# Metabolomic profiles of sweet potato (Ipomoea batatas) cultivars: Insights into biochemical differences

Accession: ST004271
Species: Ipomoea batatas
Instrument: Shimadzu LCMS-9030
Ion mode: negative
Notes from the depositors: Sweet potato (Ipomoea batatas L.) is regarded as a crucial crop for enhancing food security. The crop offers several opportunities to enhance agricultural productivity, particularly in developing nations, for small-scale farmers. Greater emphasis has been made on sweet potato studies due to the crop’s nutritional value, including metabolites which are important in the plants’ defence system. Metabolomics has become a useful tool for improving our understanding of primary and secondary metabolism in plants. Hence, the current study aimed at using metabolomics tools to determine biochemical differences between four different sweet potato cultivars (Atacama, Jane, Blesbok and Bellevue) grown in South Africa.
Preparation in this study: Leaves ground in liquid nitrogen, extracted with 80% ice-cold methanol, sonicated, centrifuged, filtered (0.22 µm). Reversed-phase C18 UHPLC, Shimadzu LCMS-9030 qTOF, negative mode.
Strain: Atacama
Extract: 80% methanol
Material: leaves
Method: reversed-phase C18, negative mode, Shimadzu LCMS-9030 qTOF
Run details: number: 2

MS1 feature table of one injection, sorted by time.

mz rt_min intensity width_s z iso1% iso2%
551.0954 6.52 9.9e2 4 - - -
559.6938 6.53 3.7e3 4 3 106 -
564.3230 6.53 2.6e3 7 - - -
277.1502 6.53 2.3e3 2 - - -
562.0076 6.53 1.7e3 7 - - -
561.4842 6.53 1.5e3 5 - - -
550.7988 6.53 1.4e3 7 - - -
561.8458 6.53 1.3e3 12 - - -
562.3952 6.53 1.2e3 6 1 54 -
562.9110 6.53 1.2e3 8 - - -
561.3681 6.53 1.1e3 4 - - -
504.3008 6.53 1.1e3 6 - - -
552.8816 6.53 1.1e3 4 - - -
561.0050 6.53 2.8e3 5 - - -
559.7441 6.53 1.8e3 3 - - -
560.5570 6.53 1.7e3 5 - - -
552.3687 6.53 1.4e3 5 - - -
578.3410 6.53 1.2e3 2 - - -
551.8858 6.53 1.1e3 7 - - -
578.1581 6.53 2.2e3 1 - - -
549.6891 6.53 1.9e3 4 - - -
578.2142 6.53 1.9e3 1 - - -
561.4285 6.53 1.4e3 6 - - -
988.5793 6.53 1.0e3 4 - - -
957.5380 6.54 2.2e3 9 1 61 -
561.4525 6.54 2.0e3 5 - - -
559.2217 6.54 1.9e3 4 - - -
723.4615 6.54 1.0e3 3 - - -
555.2740 6.54 2.7e3 13 - - -
614.2871 6.54 2.2e3 8 - - -
689.2346 6.54 1.4e3 5 - - -
561.8748 6.54 1.2e3 4 - - -
541.2708 6.54 9.6e2 7 - - -
499.2689 6.55 2.8e3 8 1 27 -
551.9209 6.55 1.6e3 5 - - -
550.8506 6.55 1.3e3 6 - - -
550.6814 6.55 1.1e3 5 - - -
551.9842 6.55 1.0e3 5 - - -
550.1975 6.55 9.7e2 2 - - -
687.2329 6.55 3.2e3 6 - - -
561.0689 6.55 2.5e3 7 - - -
552.4083 6.55 1.2e3 6 - - -
551.4367 6.55 1.2e3 12 - - -
557.2744 6.55 1.5e3 2 - - -
610.2356 6.55 9.9e2 8 - - -
843.3417 6.56 1.7e3 6 1 43 -
511.2091 6.56 1.2e3 10 - - -
549.7767 6.56 9.9e2 1 - - -
364.2503 6.56 2.8e3 6 - - -
717.3578 6.56 2.5e3 6 - - -
397.1360 6.56 2.3e3 6 - - -
740.3738 6.56 2.2e3 6 1 41 -
551.8615 6.56 1.7e3 2 - - -
737.2255 6.56 1.5e3 6 1 57 -
551.9649 6.56 1.2e3 2 - - -
630.3041 6.57 2.5e3 6 - - -
549.8500 6.57 1.6e3 4 - - -
559.7604 6.57 1.2e3 2 - - -
415.1465 6.57 1.2e3 6 - - -
550.0594 6.57 1.1e3 2 - - -
688.2365 6.57 2.1e3 6 - - -
550.9336 6.57 1.6e3 11 - - -
827.3472 6.57 1.4e3 7 - - -
550.0137 6.57 1.3e3 1 - - -
823.4357 6.57 1.2e3 8 1 83 -
577.1183 6.57 2.2e3 2 - - -
549.8140 6.57 1.4e3 3 - - -
859.3583 6.57 1.4e3 5 - - -
725.1214 6.57 1.0e3 4 3 67 -
535.3138 6.58 3.4e3 5 - - -
781.3409 6.58 2.6e3 6 1 46 45
793.3764 6.58 1.4e3 6 - - -
725.2482 6.58 1.6e3 3 - - -
776.2953 6.58 1.4e3 5 - - -
795.3134 6.58 1.3e3 6 1 38 -
723.9567 6.58 1.1e3 2 3 81 -
445.2289 6.58 1.8e3 9 - - -
525.2847 6.58 1.3e3 4 - - -
560.0236 6.58 1.3e3 3 - - -
777.2997 6.58 1.3e3 5 - - -
679.3836 6.59 2.4e3 6 1 27 -
774.3760 6.59 2.0e3 5 - - -
419.2212 6.59 2.6e3 9 1 35 -
725.2777 6.59 1.1e3 3 - - -
724.4861 6.59 9.8e2 2 - - -
779.3072 6.60 1.1e3 5 - - -
577.1569 6.60 2.9e3 2 - - -
989.5570 6.60 2.0e3 5 1 50 32
680.2118 6.60 1.1e3 12 - - -
379.1567 6.60 1.1e3 10 - - -
715.2441 6.60 9.9e2 3 - - -
551.8387 6.60 1.0e3 2 - - -
551.7257 6.60 9.9e2 2 - - -
549.7179 6.61 1.0e3 1 - - -
724.2110 6.61 1.4e3 2 - - -
559.9521 6.62 2.0e3 1 - - -
948.5411 6.62 1.4e3 5 1 58 -
557.2838 6.62 1.1e3 3 - - -
560.5570 6.62 1.1e3 4 - - -
559.9831 6.62 2.9e3 3 - - -
550.9070 6.62 1.2e3 3 - - -
725.0836 6.62 1.0e3 1 - - -
559.9295 6.62 2.4e3 4 - - -
560.1662 6.62 2.3e3 4 - - -
550.8773 6.62 2.1e3 2 - - -
559.6651 6.62 2.0e3 4 - - -
549.9565 6.62 1.3e3 1 - - -
825.4850 6.63 3.9e3 8 1 49 -
627.3018 6.63 2.4e3 4 1 36 -
559.4392 6.63 2.3e3 1 - - -
559.8655 6.63 2.2e3 2 3 95 -
560.2469 6.63 2.2e3 3 - - -
560.0329 6.63 2.2e3 4 2 69 -
577.3123 6.63 1.9e3 6 - - -
489.1807 6.63 9.8e2 4 - - -
559.4973 6.63 2.8e3 4 1 45 -
560.1097 6.63 2.1e3 3 2 50 -
551.9672 6.63 1.7e3 3 - - -
549.9190 6.63 1.1e3 2 - - -
648.2017 6.63 9.9e2 10 - - -
277.1553 6.63 2.5e3 2 - - -
550.8450 6.63 1.5e3 2 3 108 -
550.9637 6.63 1.3e3 6 - - -
557.1700 6.63 1.3e3 5 1 36 -
550.2454 6.63 1.0e3 3 - - -
559.2486 6.64 2.2e3 3 - - -
249.1499 6.64 2.1e3 3 - - -
473.2322 6.64 1.8e3 4 - - -
561.1410 6.64 1.5e3 3 1 50 -
561.2254 6.64 1.3e3 4 - - -
549.7782 6.64 1.1e3 2 - - -
613.2320 6.64 3.7e3 7 1 40 -
567.1969 6.64 1.9e3 5 1 32 -
608.2306 6.65 1.6e3 5 1 47 -
549.6736 6.65 1.3e3 2 - - -
570.2822 6.65 1.1e3 6 - - -
561.1988 6.65 1.0e3 3 - - -
550.0372 6.65 1.0e3 4 - - -
577.1778 6.65 1.0e3 3 - - -
397.2275 6.66 3.3e3 7 1 23 -
580.1129 6.66 1.3e3 3 - - -
863.4510 6.66 1.1e3 6 1 74 -
596.2274 6.66 1.9e3 3 - - -
549.8605 6.66 1.7e3 1 - - -
529.1980 6.66 1.5e3 12 - - -
559.7600 6.66 1.2e3 2 - - -
579.8917 6.66 1.7e3 2 - - -
313.1679 6.66 1.4e3 11 - - -
580.9803 6.66 1.4e3 5 - - -
580.9527 6.66 1.1e3 9 - - -
580.8906 6.67 1.9e3 2 - - -
579.9728 6.67 1.4e3 1 - - -
582.0505 6.67 1.3e3 1 - - -
579.7872 6.67 2.1e3 2 - - -
580.0882 6.67 1.4e3 2 - - -
596.0543 6.68 1.3e3 3 - - -
639.2435 6.68 1.0e3 10 - - -
580.1393 6.68 2.9e3 3 - - -
579.6989 6.68 1.6e3 3 2 114 -
581.9606 6.68 1.0e3 3 - - -
610.2351 6.68 1.0e3 9 - - -
580.2215 6.68 1.8e3 3 2 46 -
596.8664 6.68 1.6e3 8 2 50 -
581.9943 6.68 1.4e3 2 - - -
559.9672 6.68 1.4e3 1 - - -
581.0712 6.68 1.3e3 6 - - -
580.8694 6.68 1.2e3 4 3 77 -
640.1707 6.68 1.2e3 17 - - -
580.7806 6.68 9.8e2 3 - - -
581.0383 6.69 1.2e3 3 - - -
577.1434 6.69 1.1e3 1 - - -
554.2805 6.69 2.8e3 7 - - -
580.9228 6.69 1.4e3 5 - - -
595.7996 6.69 1.4e3 3 - - -
595.0452 6.69 1.2e3 1 - - -
653.2490 6.70 2.2e3 9 - - -
637.2448 6.70 2.0e3 11 - - -
596.9001 6.70 2.0e3 1 1 48 -
596.2398 6.70 1.7e3 2 - - -
325.2181 6.70 1.7e3 6 - - -
522.2758 6.70 1.6e3 7 - - -
655.2466 6.70 1.1e3 11 - - -
334.2397 6.70 9.8e2 6 - - -
597.1759 6.70 1.3e3 1 - - -
579.6655 6.70 1.2e3 2 - - -
731.2652 6.70 2.2e3 10 1 40 -
596.0030 6.70 1.8e3 2 - - -
597.0077 6.70 1.7e3 4 - - -
597.0677 6.70 1.4e3 9 - - -
595.9401 6.71 1.6e3 2 - - -
627.2875 6.71 1.5e3 2 - - -
581.3760 6.71 1.3e3 5 - - -
596.8038 6.71 1.2e3 6 - - -
580.4408 6.71 1.1e3 2 - - -
293.2126 6.71 1.5e3 5 - - -
559.8533 6.71 1.5e3 2 - - -
597.1022 6.71 1.2e3 4 - - -
581.2271 6.71 1.2e3 2 - - -
459.2314 6.71 1.1e3 8 - - -
463.2475 6.71 1.7e3 9 - - -
